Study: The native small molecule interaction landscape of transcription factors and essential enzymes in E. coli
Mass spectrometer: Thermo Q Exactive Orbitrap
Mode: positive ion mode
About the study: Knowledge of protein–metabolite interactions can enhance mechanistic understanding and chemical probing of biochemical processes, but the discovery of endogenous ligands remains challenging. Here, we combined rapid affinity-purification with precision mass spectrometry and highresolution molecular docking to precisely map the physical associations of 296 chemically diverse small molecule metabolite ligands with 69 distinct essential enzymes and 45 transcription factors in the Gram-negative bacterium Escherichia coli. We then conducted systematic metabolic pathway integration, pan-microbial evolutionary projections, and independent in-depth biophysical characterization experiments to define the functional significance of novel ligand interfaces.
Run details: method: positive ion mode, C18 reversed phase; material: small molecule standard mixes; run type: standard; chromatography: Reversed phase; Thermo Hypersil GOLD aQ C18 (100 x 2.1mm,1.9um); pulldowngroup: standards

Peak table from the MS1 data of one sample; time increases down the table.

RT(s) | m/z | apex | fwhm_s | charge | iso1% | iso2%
36 | 484.806 | 7.9e4 | 12 | - | - | -
36 | 394.881 | 7.5e4 | 7 | - | - | -
36 | 291.034 | 7.4e4 | 9 | - | - | -
36 | 389.326 | 7.4e4 | 12 | - | - | -
36 | 163.922 | 7.3e4 | 17 | - | - | -
36 | 427.825 | 7.2e4 | 8 | - | - | -
36 | 415.874 | 7.0e4 | 10 | - | - | -
36 | 328.908 | 6.9e4 | 12 | - | - | -
36 | 235.966 | 6.3e4 | 17 | - | - | -
36 | 386.851 | 5.4e4 | 8 | - | - | -
36 | 242.973 | 5.4e4 | 6 | - | - | -
36 | 323.879 | 3.4e5 | 15 | - | - | -
36 | 262.978 | 2.3e5 | 4 | - | - | -
36 | 165.938 | 2.1e5 | 28 | - | - | -
36 | 184.964 | 1.9e5 | 6 | - | - | -
36 | 163.959 | 1.7e5 | 12 | - | - | -
36 | 261.020 | 1.7e5 | 10 | - | - | -
36 | 333.955 | 1.2e5 | 4 | - | - | -
36 | 205.001 | 9.6e4 | 16 | - | - | -
36 | 310.898 | 7.1e4 | 8 | - | - | -
36 | 409.814 | 7.0e4 | 11 | - | - | -
36 | 300.942 | 7.0e4 | 14 | - | - | -
36 | 344.923 | 6.3e4 | 4 | - | - | -
37 | 219.017 | 4.3e5 | 16 | - | - | -
37 | 173.962 | 3.7e5 | 17 | - | - | -
37 | 192.962 | 3.7e5 | 16 | - | - | -
37 | 362.908 | 3.5e5 | 14 | - | - | -
37 | 165.055 | 3.2e5 | 3 | - | - | -
37 | 182.941 | 2.5e5 | 11 | - | - | -
37 | 234.988 | 2.5e5 | 22 | - | - | -
37 | 341.915 | 2.2e5 | 19 | - | - | -
37 | 193.970 | 2.1e5 | 23 | - | - | -
37 | 207.969 | 2.0e5 | 14 | - | - | -
37 | 173.022 | 1.9e5 | 14 | - | - | -
37 | 197.957 | 1.9e5 | 27 | - | - | -
37 | 195.960 | 1.8e5 | 19 | - | - | -
37 | 429.853 | 1.7e5 | 17 | - | - | -
37 | 251.975 | 1.7e5 | 15 | - | - | -
37 | 223.980 | 1.5e5 | 18 | - | - | -
37 | 344.897 | 1.5e5 | 11 | - | - | -
37 | 200.952 | 1.4e5 | 22 | - | - | -
37 | 212.959 | 1.3e5 | 5 | - | - | -
37 | 231.019 | 1.2e5 | 5 | - | - | -
37 | 152.951 | 1.1e5 | 21 | - | - | -
37 | 244.999 | 1.1e5 | 6 | - | - | -
37 | 181.011 | 1.0e5 | 10 | - | - | -
37 | 328.938 | 1.0e5 | 16 | - | - | -
37 | 185.042 | 9.0e4 | 13 | - | - | -
37 | 157.024 | 8.1e4 | 5 | - | - | -
37 | 331.143 | 7.4e4 | 7 | - | - | -
37 | 216.943 | 7.3e4 | 7 | - | - | -
37 | 239.003 | 7.1e4 | 18 | - | - | -
37 | 354.924 | 7.1e4 | 10 | - | - | -
37 | 339.920 | 6.3e4 | 8 | - | - | -
37 | 316.902 | 4.8e4 | 11 | - | - | -
38 | 270.975 | 1.9e5 | 6 | - | - | -
38 | 374.885 | 1.8e5 | 5 | - | - | -
38 | 199.021 | 1.8e5 | 13 | - | - | -
38 | 306.906 | 1.5e5 | 20 | - | - | -
38 | 249.004 | 1.1e5 | 18 | - | - | -
38 | 328.981 | 9.0e4 | 9 | - | - | -
38 | 500.824 | 5.9e4 | 11 | - | - | -
39 | 230.995 | 6.3e4 | 82 | - | - | -
39 | 187.002 | 6.1e4 | 17 | - | - | -
40 | 154.947 | 5.5e4 | 19 | - | - | -
40 | 213.001 | 4.6e4 | 52 | - | - | -
40 | 189.865 | 3.2e4 | 21 | - | - | -
41 | 172.030 | 2.8e4 | 5 | - | - | -
42 | 334.836 | 4.2e5 | 65 | 1 | 8 | -
42 | 332.858 | 2.1e5 | 35 | - | - | -
42 | 332.841 | 6.2e4 | 46 | - | - | -
42 | 165.007 | 5.6e4 | 23 | - | - | -
42 | 245.865 | 3.1e4 | 19 | - | - | -
43 | 191.881 | 6.1e4 | 88 | - | - | -
43 | 293.926 | 2.5e4 | 13 | - | - | -
44 | 334.854 | 6.4e4 | 19 | - | - | -
44 | 348.071 | 3.1e4 | 82 | - | - | -
44 | 311.313 | 2.8e4 | 9 | - | - | -
44 | 223.118 | 2.8e4 | 31 | - | - | -
44 | 355.871 | 2.5e4 | 12 | - | - | -
45 | 465.780 | 3.1e4 | 41 | - | - | -
46 | 396.058 | 2.9e5 | 5 | - | - | -
46 | 377.806 | 5.3e4 | 68 | - | - | -
47 | 226.928 | 4.1e4 | 57 | - | - | -
47 | 263.003 | 2.5e4 | 8 | - | - | -
47 | 229.449 | 2.5e4 | 12 | - | - | -
48 | 502.846 | 8.8e4 | 42 | - | - | -
48 | 189.977 | 5.6e4 | 86 | - | - | -
48 | 194.904 | 3.9e4 | 31 | - | - | -
49 | 531.799 | 6.9e4 | 38 | - | - | -
49 | 316.797 | 6.3e4 | 80 | - | - | -
49 | 225.886 | 4.9e4 | 50 | - | - | -
49 | 363.827 | 4.6e4 | 140 | - | - | -
49 | 288.867 | 3.9e4 | 29 | - | - | -
49 | 196.883 | 3.6e4 | 121 | - | - | -
49 | 213.886 | 3.4e4 | 33 | - | - | -
49 | 175.989 | 2.4e4 | 9 | - | - | -
50 | 318.792 | 3.0e5 | 92 | - | - | -
50 | 278.888 | 2.5e5 | 51 | - | - | -
50 | 263.876 | 1.2e5 | 78 | - | - | -
50 | 150.969 | 8.9e4 | 58 | - | - | -
50 | 164.948 | 5.5e4 | 51 | - | - | -
50 | 210.948 | 5.0e4 | 126 | - | - | -
50 | 276.893 | 4.8e4 | 38 | - | - | -
50 | 173.078 | 3.7e4 | 19 | - | - | -
50 | 350.819 | 2.7e4 | 20 | - | - | -
50 | 267.269 | 2.4e4 | 10 | - | - | -
51 | 406.793 | 3.4e4 | 77 | - | - | -
51 | 316.855 | 2.9e4 | 19 | - | - | -
51 | 204.889 | 2.3e4 | 9 | - | - | -
52 | 366.863 | 3.6e4 | 112 | - | - | -
53 | 347.817 | 3.5e4 | 58 | - | - | -
54 | 226.894 | 2.0e5 | 37 | - | - | -
54 | 309.908 | 1.8e5 | 90 | - | - | -
54 | 349.811 | 1.3e5 | 39 | - | - | -
54 | 220.884 | 5.3e4 | 87 | - | - | -
54 | 211.907 | 2.3e4 | 18 | - | - | -
56 | 206.995 | 7.9e4 | 145 | - | - | -
56 | 195.875 | 7.4e4 | 92 | - | - | -
56 | 348.804 | 2.8e4 | 20 | - | - | -
57 | 197.891 | 1.7e5 | 88 | - | - | -
57 | 266.938 | 1.2e5 | 113 | - | - | -
57 | 281.887 | 7.9e4 | 38 | - | - | -
57 | 373.154 | 6.6e4 | 5 | - | - | -
57 | 206.888 | 6.2e4 | 89 | - | - | -
57 | 374.132 | 5.4e4 | 7 | - | - | -
57 | 424.803 | 3.9e4 | 79 | - | - | -
57 | 502.754 | 3.6e4 | 44 | - | - | -
57 | 386.821 | 2.5e4 | 25 | - | - | -
58 | 248.901 | 2.8e5 | 140 | - | - | -
58 | 286.128 | 2.4e5 | 7 | 1 | 17 | -
58 | 390.036 | 2.0e5 | 8 | - | - | -
58 | 368.030 | 1.8e5 | 8 | - | - | -
58 | 271.104 | 1.4e5 | 7 | - | - | -
58 | 356.030 | 9.7e4 | 9 | - | - | -
58 | 181.987 | 8.3e4 | 89 | - | - | -
58 | 258.073 | 8.0e4 | 8 | - | - | -
58 | 314.110 | 8.0e4 | 7 | - | - | -
58 | 232.094 | 7.9e4 | 8 | - | - | -
58 | 202.873 | 7.2e4 | 61 | - | - | -
58 | 485.965 | 7.1e4 | 8 | - | - | -
58 | 336.112 | 6.4e4 | 7 | - | - | -
58 | 190.964 | 6.1e4 | 133 | - | - | -
58 | 219.876 | 5.8e4 | 137 | - | - | -
58 | 406.003 | 5.5e4 | 9 | - | - | -
58 | 454.027 | 5.4e4 | 10 | - | - | -
58 | 306.841 | 5.2e4 | 61 | - | - | -
58 | 155.064 | 5.2e4 | 6 | - | - | -
58 | 467.746 | 5.1e4 | 52 | - | - | -
58 | 370.077 | 4.0e4 | 9 | - | - | -
58 | 397.881 | 3.9e4 | 65 | - | - | -
58 | 268.869 | 3.9e4 | 63 | - | - | -
58 | 257.888 | 3.4e4 | 37 | - | - | -
58 | 301.116 | 3.4e4 | 5 | - | - | -
58 | 340.981 | 3.4e4 | 4 | - | - | -
58 | 398.037 | 3.3e4 | 5 | - | - | -
58 | 277.918 | 3.3e4 | 21 | - | - | -
58 | 387.815 | 2.9e4 | 31 | - | - | -
58 | 218.995 | 2.9e4 | 24 | - | - | -
58 | 209.883 | 2.6e4 | 17 | - | - | -
58 | 345.875 | 2.6e4 | 9 | - | - | -
58 | 268.860 | 2.5e4 | 12 | - | - | -
58 | 272.980 | 2.4e4 | 13 | - | - | -
58 | 246.990 | 2.4e4 | 23 | - | - | -
58 | 310.936 | 2.3e4 | 7 | - | - | -
59 | 163.977 | 3.5e5 | 68 | - | - | -
59 | 275.063 | 2.6e5 | 7 | - | - | -
59 | 384.045 | 2.5e5 | 8 | 1 | 14 | -
59 | 354.103 | 2.0e5 | 9 | - | - | -
59 | 404.006 | 1.6e5 | 7 | - | - | -
59 | 156.071 | 1.5e5 | 7 | - | - | -
59 | 251.951 | 1.3e5 | 92 | - | - | -
59 | 192.972 | 1.2e5 | 90 | - | - | -
59 | 243.086 | 7.6e4 | 7 | - | - | -
59 | 420.021 | 7.3e4 | 8 | - | - | -
59 | 531.970 | 5.4e4 | 7 | - | - | -
59 | 457.994 | 5.1e4 | 6 | - | - | -
59 | 219.869 | 4.8e4 | 82 | - | - | -
59 | 241.954 | 4.6e4 | 90 | - | - | -
59 | 330.105 | 4.1e4 | 4 | - | - | -
59 | 426.009 | 3.8e4 | 5 | - | - | -
59 | 422.840 | 3.0e4 | 21 | - | - | -
59 | 205.012 | 2.7e4 | 19 | - | - | -
59 | 265.967 | 2.7e4 | 19 | - | - | -
59 | 423.804 | 2.3e4 | 27 | - | - | -
60 | 300.909 | 3.6e4 | 59 | - | - | -
60 | 174.197 | 2.6e4 | 13 | - | - | -
60 | 250.933 | 2.5e4 | 13 | - | - | -
60 | 234.911 | 2.4e4 | 11 | - | - | -
60 | 204.016 | 2.3e4 | 18 | - | - | -
61 | 168.938 | 5.3e4 | 55 | - | - | -
61 | 295.921 | 3.4e4 | 81 | - | - | -
61 | 292.908 | 2.7e4 | 8 | - | - | -
62 | 491.209 | 2.5e4 | 6 | - | - | -
63 | 466.788 | 3.6e4 | 112 | - | - | -
63 | 215.901 | 3.5e4 | 28 | - | - | -
64 | 196.933 | 1.8e5 | 68 | - | - | -
64 | 354.912 | 5.0e4 | 68 | - | - | -
64 | 326.847 | 4.2e4 | 57 | - | - | -
64 | 194.966 | 3.9e4 | 52 | - | - | -
64 | 224.899 | 2.7e4 | 25 | - | - | -
64 | 178.893 | 2.2e4 | 6 | - | - | -
65 | 393.850 | 8.4e4 | 62 | - | - | -
65 | 208.982 | 3.7e4 | 94 | - | - | -
65 | 372.906 | 2.5e4 | 4 | - | - | -
65 | 173.078 | 2.4e4 | 6 | - | - | -
65 | 204.889 | 2.3e4 | 10 | - | - | -
66 | 166.086 | 3.6e5 | 7 | 1 | 12 | -
66 | 208.955 | 4.2e4 | 68 | - | - | -
66 | 225.931 | 3.5e4 | 50 | - | - | -
66 | 252.893 | 2.9e4 | 22 | - | - | -
66 | 280.916 | 2.5e4 | 11 | - | - | -
67 | 384.819 | 7.8e4 | 81 | - | - | -
67 | 324.853 | 6.1e4 | 72 | - | - | -
67 | 342.818 | 3.5e4 | 31 | - | - | -
67 | 318.864 | 2.2e4 | 7 | - | - | -
67 | 286.959 | 2.1e4 | 10 | - | - | -
68 | 340.897 | 2.7e5 | 53 | - | - | -
68 | 274.909 | 5.8e4 | 75 | - | - | -
68 | 412.826 | 3.1e4 | 23 | - | - | -
68 | 326.918 | 2.5e4 | 7 | - | - | -
68 | 239.947 | 2.1e4 | 7 | - | - | -
70 | 329.323 | 2.7e5 | 97 | - | - | -
70 | 274.897 | 2.3e5 | 125 | - | - | -
70 | 191.000 | 2.1e5 | 88 | - | - | -
70 | 336.803 | 1.6e5 | 89 | - | - | -
70 | 284.884 | 7.5e4 | 84 | - | - | -
70 | 214.931 | 7.0e4 | 64 | - | - | -
70 | 265.901 | 6.0e4 | 76 | - | - | -
70 | 395.848 | 5.1e4 | 40 | - | - | -
70 | 174.985 | 4.8e4 | 51 | - | - | -
70 | 471.796 | 3.4e4 | 58 | - | - | -
70 | 257.248 | 2.7e4 | 65 | - | - | -
70 | 328.946 | 2.7e4 | 21 | - | - | -
70 | 209.891 | 2.6e4 | 12 | - | - | -
70 | 226.932 | 2.2e4 | 10 | - | - | -
71 | 267.896 | 4.2e5 | 80 | - | - | -
71 | 368.891 | 3.1e5 | 52 | - | - | -
71 | 176.985 | 1.5e5 | 107 | - | - | -
71 | 237.935 | 1.4e5 | 53 | - | - | -
71 | 222.932 | 1.2e5 | 67 | - | - | -
71 | 383.866 | 1.2e5 | 77 | - | - | -
71 | 226.923 | 6.6e4 | 55 | - | - | -
71 | 355.871 | 3.0e4 | 27 | - | - | -
71 | 190.000 | 2.9e4 | 19 | - | - | -
71 | 189.992 | 2.5e4 | 15 | - | - | -
72 | 302.905 | 4.2e5 | 85 | - | - | -
72 | 252.922 | 3.5e5 | 62 | - | - | -
72 | 397.845 | 3.2e5 | 61 | 1 | 12 | -
72 | 198.985 | 2.2e5 | 87 | - | - | -
72 | 222.961 | 2.0e5 | 56 | - | - | -
72 | 372.868 | 9.3e4 | 43 | - | - | -
72 | 350.852 | 8.2e4 | 90 | - | - | -
72 | 440.822 | 6.8e4 | 48 | - | - | -
72 | 250.956 | 6.4e4 | 52 | - | - | -
72 | 266.911 | 6.0e4 | 135 | - | - | -
72 | 402.830 | 5.6e4 | 32 | - | - | -
72 | 369.849 | 5.2e4 | 45 | - | - | -
72 | 266.974 | 4.5e4 | 50 | - | - | -
72 | 442.842 | 4.5e4 | 36 | - | - | -
72 | 286.879 | 3.0e4 | 30 | - | - | -
72 | 172.993 | 2.9e4 | 24 | - | - | -
72 | 371.914 | 2.7e4 | 7 | - | - | -
72 | 352.874 | 2.7e4 | 21 | - | - | -
72 | 229.449 | 2.6e4 | 17 | - | - | -
72 | 220.003 | 2.3e4 | 20 | - | - | -
73 | 381.801 | 2.3e5 | 87 | 1 | 15 | -
73 | 265.930 | 1.2e5 | 61 | - | - | -
73 | 379.806 | 5.7e4 | 89 | - | - | -
73 | 468.816 | 5.2e4 | 33 | - | - | -
73 | 257.959 | 4.7e4 | 6 | - | - | -
73 | 450.776 | 4.5e4 | 49 | - | - | -
73 | 312.901 | 4.4e4 | 48 | - | - | -
73 | 292.908 | 4.0e4 | 21 | - | - | -
73 | 175.018 | 3.6e4 | 66 | - | - | -
73 | 158.958 | 2.9e4 | 19 | - | - | -
73 | 491.208 | 2.9e4 | 15 | - | - | -
73 | 315.913 | 2.8e4 | 21 | - | - | -
73 | 383.187 | 2.6e4 | 10 | - | - | -
74 | 379.834 | 1.6e5 | 57 | - | - | -
74 | 201.865 | 1.4e5 | 116 | - | - | -
74 | 362.871 | 9.5e4 | 87 | - | - | -
74 | 236.948 | 7.1e4 | 109 | - | - | -
74 | 184.969 | 4.6e4 | 57 | - | - | -
74 | 223.931 | 4.1e4 | 36 | - | - | -
74 | 331.858 | 3.3e4 | 32 | - | - | -
74 | 156.974 | 2.4e4 | 8 | - | - | -
74 | 165.070 | 2.0e4 | 9 | - | - | -
75 | 214.016 | 4.0e5 | 10 | - | - | -
75 | 284.894 | 3.7e5 | 67 | - | - | -
75 | 262.167 | 2.8e5 | 10 | 1 | 14 | -
75 | 236.878 | 2.4e5 | 118 | - | - | -
75 | 162.877 | 1.4e5 | 61 | - | - | -
75 | 196.920 | 1.1e5 | 59 | - | - | -
75 | 177.865 | 1.0e5 | 65 | - | - | -
75 | 322.886 | 9.5e4 | 14 | - | - | -
75 | 249.886 | 8.2e4 | 23 | - | - | -
75 | 263.901 | 7.6e4 | 22 | - | - | -
75 | 401.822 | 6.2e4 | 40 | - | - | -
75 | 235.870 | 6.1e4 | 70 | - | - | -
75 | 570.713 | 5.9e4 | 65 | - | - | -
75 | 236.833 | 5.8e4 | 22 | - | - | -
75 | 161.870 | 4.4e4 | 28 | - | - | -
75 | 469.774 | 3.8e4 | 40 | - | - | -
75 | 199.943 | 3.7e4 | 31 | - | - | -
75 | 230.868 | 3.7e4 | 53 | - | - | -
75 | 374.822 | 3.5e4 | 83 | - | - | -
75 | 275.897 | 3.4e4 | 102 | - | - | -
75 | 173.870 | 3.3e4 | 57 | - | - | -
75 | 380.882 | 2.9e4 | 6 | - | - | -
75 | 267.268 | 2.8e4 | 25 | - | - | -
75 | 392.287 | 2.7e4 | 11 | - | - | -
75 | 180.843 | 2.5e4 | 13 | - | - | -
76 | 363.790 | 2.9e5 | 81 | - | - | -
76 | 158.974 | 2.2e5 | 64 | - | - | -
76 | 254.844 | 2.0e5 | 27 | - | - | -
76 | 244.867 | 1.7e5 | 22 | - | - | -
76 | 170.990 | 1.1e5 | 12 | - | - | -
76 | 168.925 | 1.1e5 | 62 | - | - | -
76 | 350.880 | 1.0e5 | 49 | - | - | -
76 | 162.969 | 7.3e4 | 64 | - | - | -
76 | 271.263 | 7.2e4 | 123 | - | - | -
76 | 361.794 | 6.6e4 | 71 | - | - | -
76 | 213.959 | 5.8e4 | 67 | - | - | -
76 | 351.839 | 5.6e4 | 54 | - | - | -
76 | 312.889 | 5.4e4 | 49 | - | - | -
76 | 495.741 | 4.4e4 | 95 | - | - | -
76 | 480.767 | 3.6e4 | 35 | - | - | -
76 | 327.125 | 3.6e4 | 8 | - | - | -
76 | 165.015 | 3.1e4 | 111 | - | - | -
76 | 329.178 | 3.1e4 | 23 | - | - | -
76 | 176.997 | 3.1e4 | 41 | - | - | -
76 | 268.860 | 2.9e4 | 9 | - | - | -
76 | 189.865 | 2.9e4 | 12 | - | - | -
76 | 212.964 | 2.5e4 | 17 | - | - | -
76 | 345.335 | 2.3e4 | 9 | - | - | -
77 | 190.872 | 3.1e5 | 59 | - | - | -
77 | 218.868 | 2.5e5 | 83 | - | - | -
77 | 179.880 | 1.7e5 | 57 | - | - | -
77 | 172.862 | 1.6e5 | 58 | - | - | -
77 | 248.967 | 1.3e5 | 122 | - | - | -
77 | 365.855 | 8.6e4 | 63 | - | - | -
77 | 330.327 | 7.2e4 | 87 | - | - | -
77 | 330.072 | 5.8e4 | 7 | - | - | -
77 | 291.897 | 5.3e4 | 20 | - | - | -
77 | 404.793 | 4.4e4 | 26 | - | - | -
77 | 203.000 | 3.9e4 | 168 | - | - | -
77 | 272.943 | 3.8e4 | 25 | - | - | -
77 | 444.798 | 3.4e4 | 27 | - | - | -
77 | 256.899 | 3.3e4 | 9 | - | - | -
77 | 338.900 | 2.9e4 | 31 | - | - | -
77 | 269.896 | 2.8e4 | 30 | - | - | -
77 | 209.928 | 2.6e4 | 12 | - | - | -
77 | 341.842 | 2.6e4 | 9 | - | - | -
78 | 155.038 | 3.7e5 | 7 | - | - | -
78 | 242.052 | 1.5e5 | 8 | - | - | -
78 | 408.788 | 1.5e5 | 74 | - | - | -
78 | 280.904 | 1.2e5 | 71 | - | - | -
78 | 276.910 | 1.0e5 | 61 | - | - | -
78 | 342.318 | 9.3e4 | 11 | - | - | -
78 | 227.938 | 9.1e4 | 66 | - | - | -
78 | 313.847 | 6.8e4 | 72 | - | - | -
78 | 262.894 | 6.6e4 | 122 | - | - | -
78 | 260.077 | 5.9e4 | 8 | - | - | -
78 | 178.922 | 5.5e4 | 36 | - | - | -
78 | 172.000 | 4.6e4 | 6 | - | - | -
78 | 204.980 | 4.5e4 | 140 | - | - | -
78 | 304.904 | 4.2e4 | 54 | - | - | -
78 | 334.808 | 4.1e4 | 82 | - | - | -
78 | 406.808 | 4.0e4 | 67 | - | - | -
78 | 277.918 | 3.6e4 | 19 | - | - | -
78 | 225.927 | 3.4e4 | 57 | - | - | -
78 | 234.911 | 3.4e4 | 18 | - | - | -
78 | 204.008 | 3.2e4 | 71 | - | - | -
78 | 258.863 | 3.1e4 | 17 | - | - | -
78 | 389.976 | 2.9e4 | 7 | - | - | -
78 | 369.208 | 2.9e4 | 12 | - | - | -
78 | 228.940 | 2.7e4 | 27 | - | - | -
78 | 278.909 | 2.6e4 | 16 | - | - | -
79 | 395.967 | 2.6e5 | 7 | - | - | -
79 | 253.881 | 1.4e5 | 68 | - | - | -
79 | 383.811 | 1.0e5 | 70 | - | - | -
79 | 342.045 | 9.4e4 | 6 | - | - | -
79 | 277.881 | 9.0e4 | 24 | - | - | -
79 | 269.284 | 5.1e4 | 80 | - | - | -
79 | 266.155 | 5.1e4 | 8 | - | - | -
79 | 367.821 | 4.2e4 | 50 | - | - | -
79 | 228.946 | 3.0e4 | 23 | - | - | -
79 | 494.734 | 2.9e4 | 23 | - | - | -
79 | 320.921 | 2.8e4 | 35 | - | - | -
80 | 295.892 | 3.8e5 | 86 | - | - | -
80 | 427.948 | 2.0e5 | 9 | - | - | -
80 | 234.952 | 1.0e5 | 82 | - | - | -
80 | 159.946 | 1.0e5 | 57 | - | - | -
80 | 279.917 | 9.3e4 | 123 | - | - | -
80 | 256.887 | 7.5e4 | 74 | - | - | -
80 | 349.950 | 7.1e4 | 8 | - | - | -
80 | 330.793 | 6.1e4 | 69 | - | - | -
80 | 321.001 | 5.5e4 | 8 | - | - | -
80 | 293.896 | 5.1e4 | 75 | - | - | -
